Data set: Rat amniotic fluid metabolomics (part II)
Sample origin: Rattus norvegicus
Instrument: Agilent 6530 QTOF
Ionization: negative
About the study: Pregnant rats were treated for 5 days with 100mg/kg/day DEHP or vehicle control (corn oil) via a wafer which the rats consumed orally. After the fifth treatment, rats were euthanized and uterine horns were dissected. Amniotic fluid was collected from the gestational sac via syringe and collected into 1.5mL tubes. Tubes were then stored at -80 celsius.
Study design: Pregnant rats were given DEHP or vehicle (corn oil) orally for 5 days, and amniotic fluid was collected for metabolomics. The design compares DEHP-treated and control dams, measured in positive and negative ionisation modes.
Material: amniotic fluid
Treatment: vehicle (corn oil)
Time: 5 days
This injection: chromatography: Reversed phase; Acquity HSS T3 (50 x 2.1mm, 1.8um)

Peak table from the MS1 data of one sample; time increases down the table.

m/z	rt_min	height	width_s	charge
385.055	0.83	1.0e3	3	-
503.080	0.83	1.0e3	3	-
69.034	0.83	1.0e3	4	-
459.061	0.83	9.7e2	2	-
304.934	0.83	9.1e2	5	-
394.978	0.84	4.8e3	4	-
391.073	0.84	4.7e3	3	-
430.085	0.84	4.6e3	3	-
396.977	0.84	3.2e3	3	-
488.044	0.84	2.5e3	2	-
286.055	0.84	2.5e3	3	-
420.997	0.84	2.1e3	3	-
327.928	0.84	1.9e3	6	-
290.876	0.84	1.8e3	2	-
546.004	0.84	1.5e3	3	-
297.071	0.84	1.4e3	3	-
452.939	0.84	1.3e3	4	-
341.042	0.84	4.1e3	4	-
245.951	0.84	3.5e3	4	-
342.045	0.84	2.7e3	9	-
68.996	0.84	2.6e3	8	-
363.024	0.84	1.8e3	3	-
301.912	0.84	1.6e3	5	-
85.030	0.84	1.1e3	7	-
451.034	0.84	1.0e3	10	-
253.982	0.84	9.9e2	4	-
482.114	0.84	9.4e2	3	-
302.036	0.85	3.6e3	10	-
277.071	0.85	1.7e3	10	-
307.943	0.85	1.6e3	6	-
193.027	0.85	9.0e2	4	-
374.118	0.86	3.7e3	6	-
389.054	0.86	2.4e3	3	-
269.963	0.86	2.1e3	4	-
133.046	0.86	1.9e3	4	-
331.093	0.86	1.7e3	6	-
206.939	0.86	1.3e3	7	-
185.017	0.86	1.1e3	6	-
447.007	0.86	1.1e3	5	-
331.958	0.86	1.1e3	8	-
248.980	0.87	2.1e3	6	-
249.977	0.87	2.0e3	3	-
115.012	0.87	1.9e3	4	-
309.964	0.87	1.4e3	7	-
216.908	0.87	1.1e3	12	-
177.038	0.87	1.1e3	6	-
375.116	0.87	1.0e3	5	-
68.052	0.87	9.5e2	4	-
187.106	0.88	4.2e3	2	-
229.047	0.88	4.1e3	4	-
332.962	0.88	1.8e3	5	-
415.051	0.88	1.4e3	7	-
266.929	0.88	1.1e3	7	-
146.079	0.89	4.1e3	3	-
101.024	0.89	3.7e3	7	-
320.061	0.89	3.2e3	7	-
479.115	0.89	1.8e3	6	1
150.039	0.89	1.6e3	9	-
266.933	0.89	1.3e3	6	-
357.053	0.89	1.0e3	5	-
321.058	0.89	9.4e2	5	-
356.101	0.89	9.3e2	5	-
116.035	0.89	3.9e3	5	-
225.061	0.89	3.3e3	5	-
213.004	0.89	1.0e3	5	-
163.058	0.90	2.7e3	7	-
248.051	0.90	2.5e3	2	1
426.150	0.90	1.5e3	4	-
353.945	0.90	1.1e3	5	-
347.065	0.90	9.5e2	5	-
346.054	0.91	4.4e3	8	-
295.984	0.91	3.8e3	10	-
335.107	0.91	2.2e3	4	-
289.067	0.91	1.7e3	9	-
207.051	0.91	1.6e3	41	-
326.984	0.91	1.4e3	6	-
180.993	0.91	1.3e3	3	-
412.021	0.91	1.1e3	8	-
353.941	0.91	1.0e3	10	-
159.028	0.92	1.4e3	10	-
264.057	0.93	3.2e3	4	-
316.112	0.93	3.1e3	3	1
263.054	0.93	1.7e3	3	-
272.081	0.93	1.5e3	4	-
192.073	0.93	9.9e2	4	-
243.968	0.94	2.5e3	6	-
71.015	0.94	2.1e3	5	-
379.964	0.94	1.8e3	7	-
172.962	0.94	1.1e3	2	-
404.106	0.94	4.1e3	5	1
203.029	0.94	2.3e3	5	-
443.089	0.94	1.9e3	5	-
379.968	0.94	1.7e3	6	-
419.050	0.94	1.3e3	3	-
221.012	0.95	4.8e3	6	1
328.104	0.95	3.5e3	7	-
269.025	0.95	3.5e3	11	-
392.111	0.95	2.8e3	6	-
360.125	0.95	2.6e3	6	-
206.005	0.95	2.6e3	7	-
285.072	0.95	2.4e3	6	-
495.134	0.95	1.7e3	8	1
375.022	0.95	1.6e3	5	-
503.069	0.95	1.4e3	6	1
399.090	0.95	1.4e3	4	-
322.014	0.95	1.2e3	3	-
251.075	0.95	1.0e3	6	-
463.111	0.95	1.0e3	4	-
553.092	0.95	9.7e2	7	-
501.046	0.95	9.1e2	5	-
441.080	0.96	4.8e3	7	1
133.050	0.96	4.7e3	7	-
350.039	0.96	4.0e3	12	-
146.046	0.96	4.0e3	4	-
270.093	0.96	2.9e3	8	-
445.001	0.96	1.5e3	6	-
323.004	0.96	1.1e3	5	-
116.033	0.97	3.2e3	3	-
113.024	0.99	2.7e3	6	-
224.983	0.99	1.7e3	6	-
412.028	0.99	1.6e3	12	-
306.936	0.99	1.3e3	6	-
305.016	0.99	1.2e3	5	-
397.982	0.99	1.2e3	5	1
395.977	0.99	1.0e3	6	-
276.961	0.99	9.3e2	8	-
69.035	0.99	9.2e2	6	-
264.989	0.99	2.6e3	5	-
263.011	0.99	2.2e3	7	-
197.028	0.99	1.2e3	5	-
398.076	0.99	1.2e3	5	-
416.057	1.00	3.0e3	6	-
335.048	1.00	2.0e3	2	-
252.981	1.00	1.9e3	4	-
286.969	1.00	1.5e3	5	-
88.040	1.00	1.3e3	3	-
210.968	1.00	1.2e3	8	-
298.088	1.00	9.8e2	3	-
250.976	1.01	3.5e3	4	-
319.000	1.01	1.7e3	4	-
266.936	1.01	1.5e3	7	-
270.961	1.02	4.6e3	7	-
288.985	1.02	4.5e3	5	-
272.958	1.02	2.3e3	5	-
213.003	1.02	2.2e3	5	-
354.935	1.02	1.2e3	6	-
443.078	1.02	1.1e3	3	-
332.952	1.03	4.0e3	5	-
427.012	1.03	2.7e3	3	-
388.095	1.03	9.7e2	9	-
394.070	1.04	1.5e3	5	1
328.922	1.04	1.4e3	5	-
388.101	1.04	9.5e2	9	-
430.922	1.04	9.1e2	4	-
247.040	1.04	2.7e3	6	-
217.077	1.04	2.2e3	3	-
166.015	1.05	3.1e3	12	-
85.030	1.06	1.7e3	4	-
246.061	1.06	1.0e3	6	-
292.962	1.06	1.0e3	4	-
320.072	1.07	2.4e3	5	-
197.808	1.07	1.9e3	5	-
230.962	1.07	1.4e3	10	-
142.050	1.07	1.2e3	6	-
286.986	1.07	1.1e3	3	-
199.804	1.07	1.1e3	5	-
257.028	1.08	3.9e3	3	-
185.007	1.08	3.7e3	5	-
258.951	1.08	3.3e3	4	-
176.976	1.08	2.9e3	4	-
342.056	1.08	2.6e3	4	-
99.009	1.08	1.9e3	4	-
213.889	1.08	1.4e3	11	-
280.933	1.08	1.3e3	4	-
196.960	1.09	1.6e3	5	-
195.810	1.09	1.3e3	5	-
171.009	1.09	1.2e3	13	-
279.856	1.09	1.2e3	5	-
206.986	1.09	1.1e3	4	-
239.032	1.09	1.1e3	7	-
215.885	1.09	1.0e3	9	-
277.862	1.09	9.7e2	4	-
378.100	1.09	9.4e2	8	-
118.942	1.09	9.8e2	6	-
218.982	1.10	1.5e3	11	-
131.038	1.10	1.4e3	4	-
361.089	1.11	2.1e3	4	-
255.822	1.11	9.9e2	9	-
288.983	1.12	1.2e3	2	-
238.892	1.12	9.7e2	15	-
160.842	1.13	2.0e3	12	-
186.929	1.13	1.0e3	14	-
162.838	1.14	1.8e3	14	-
118.048	1.14	1.0e3	9	-
354.050	1.14	1.0e3	17	-
367.987	1.14	9.0e2	3	-
306.009	1.14	1.6e3	6	-
209.063	1.14	1.3e3	10	-
268.043	1.15	1.2e3	6	-
131.041	1.15	1.0e3	3	-
